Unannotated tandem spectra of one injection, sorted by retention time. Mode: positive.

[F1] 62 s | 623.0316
331.9539,129
351.9582,102
353.9549,59
393.9706,266
413.9775,125
415.9705,114
455.9858,209
457.9836,74
475.9938,214
477.9874,357
540.0055,999
541.0070,125
558.0170,318
623.0316,905

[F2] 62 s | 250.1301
109.0675,30
117.0672,30
119.0326,29
120.0937,31
136.0613,999
137.0473,34
137.0668,90
140.9176,28
160.0640,31
162.0701,48
170.0892,34
188.0760,36
232.1337,135
250.1315,558

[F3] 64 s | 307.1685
99.0450,131
123.0824,114
141.1385,313
143.0154,79
149.0976,100
166.0856,77
169.1314,335
170.1224,91
198.1127,149
207.1026,97
215.1388,999
216.1422,140
243.1708,515
262.1082,107

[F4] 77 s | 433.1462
147.0888,129
171.0009,109
174.0613,138
175.0414,132
181.0816,139
224.0875,119
244.9942,109
257.0672,107
287.0417,115
290.9851,130
335.0843,133
413.9667,112
431.1825,217
433.1519,999

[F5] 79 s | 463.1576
153.0164,287
175.0789,167
177.0416,167
201.1217,145
203.1057,217
205.0467,999
206.0550,218
211.1011,137
229.1199,158
247.1301,216
258.0777,162
266.0789,146
267.0804,169
463.1606,808

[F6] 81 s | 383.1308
125.0243,73
149.1028,94
163.0414,82
167.1088,173
176.0424,67
185.0471,89
185.1122,70
185.1348,68
194.0441,201
204.0399,73
221.1360,74
222.0467,142
367.1346,82
383.1309,999

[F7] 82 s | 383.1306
107.0840,118
121.0938,94
127.0376,108
139.1086,92
149.0959,169
153.0181,180
167.1060,142
168.1108,77
169.0670,70
184.0380,68
213.0806,69
213.1187,76
222.0458,170
383.1291,999

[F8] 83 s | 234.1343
100.9683,52
109.0961,52
111.0690,55
119.0322,144
136.0624,999
137.0466,107
137.0601,113
137.0954,73
153.0207,175
153.0930,46
190.1053,164
190.9655,95
208.9770,97
234.1330,132

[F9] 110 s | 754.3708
115.0389,212
127.0381,178
133.0493,999
150.0769,246
163.0614,421
237.1356,328
259.0754,195
295.1039,466
386.1973,151
387.1614,253
391.1573,589
407.1208,152
493.1601,151
622.0323,303

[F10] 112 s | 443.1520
105.0696,59
113.0210,76
123.0409,60
149.0371,59
178.0872,63
185.0438,94
206.0536,161
219.0266,87
225.1135,84
249.0627,59
259.0868,89
279.1189,82
414.1650,61
443.1523,999

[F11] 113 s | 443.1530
167.0714,92
171.1014,98
177.0511,144
182.0530,104
185.0370,96
191.0265,116
206.0484,236
219.0056,179
235.0938,93
265.1462,178
291.0395,198
293.0949,250
294.0894,112
443.1567,999

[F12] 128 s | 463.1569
189.0689,74
193.0878,90
204.0658,73
205.0473,999
206.0464,201
213.0406,75
250.1040,79
259.0523,80
266.0667,90
266.0889,127
285.0081,90
299.0718,78
415.1349,87
463.1573,547

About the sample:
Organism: Acer (maple)
Acquired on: maXis
Study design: Deconstruction of a lab-maintained Atta texana fungus garden into maple leaves, garden layers (top to bottom) and trash sections to map molecular changes as plant substrate is predigested. Extracts were profiled by LC-MS/MS.
This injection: method: maXis Q-TOF, C18, positive ESI; extract: DCM:MeOH 2:1; material: maple leaves
Data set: 3DAtta texana fungus garden
Keywords: Atta texana, Fungus-growing Atta texana
